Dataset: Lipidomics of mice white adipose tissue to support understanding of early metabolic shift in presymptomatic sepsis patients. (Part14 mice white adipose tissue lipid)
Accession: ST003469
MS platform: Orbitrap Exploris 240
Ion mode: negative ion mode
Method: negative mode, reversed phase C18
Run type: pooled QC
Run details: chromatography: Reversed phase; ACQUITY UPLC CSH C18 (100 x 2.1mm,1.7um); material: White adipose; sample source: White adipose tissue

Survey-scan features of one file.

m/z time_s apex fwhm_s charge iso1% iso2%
1038.077 327 8.5e5 7 1 95 75
1448.330 327 7.3e5 5 1 118 -
785.180 327 6.7e5 7 1 63 -
299.043 327 5.5e5 5 - - -
225.025 327 5.3e5 5 - - -
835.165 327 5.1e5 6 - - -
544.458 327 4.1e5 5 1 39 -
1419.377 327 3.7e5 6 1 119 -
821.116 327 3.6e5 5 1 77 58
595.101 327 3.3e5 5 1 52 48
849.111 328 1.9e6 6 1 72 60
836.095 328 9.8e5 8 1 45 11
793.171 328 4.8e5 5 1 70 86
704.466 328 3.7e5 6 - - -
817.037 328 5.5e5 8 - - -
825.069 329 2.7e6 8 - - -
882.056 330 7.6e5 5 1 73 -
818.069 331 6.0e5 6 1 75 96
808.037 331 4.7e5 7 1 64 -
799.139 332 6.1e5 16 1 60 51
866.007 333 6.2e5 6 1 62 -
1001.128 333 3.4e5 8 - - -
953.122 333 2.0e6 7 1 87 90
928.012 333 4.9e5 7 1 80 107
785.111 333 4.4e5 6 1 38 -
925.505 333 4.0e5 5 1 46 -
802.124 333 4.0e5 5 - - -
999.131 333 3.5e5 8 - - -
202.079 334 2.9e6 6 1 13 -
1487.286 334 1.8e6 5 - - -
671.099 334 1.4e6 5 1 55 45
833.035 334 1.2e6 6 1 70 95
902.113 334 1.1e6 11 - - -
815.139 334 1.0e6 6 1 77 63
876.038 334 9.6e5 7 1 71 -
653.087 334 8.8e5 5 1 64 49
886.053 334 7.5e5 27 1 60 -
904.113 334 7.4e5 19 - - -
831.112 334 6.0e5 6 - - -
891.009 334 5.9e5 6 1 53 90
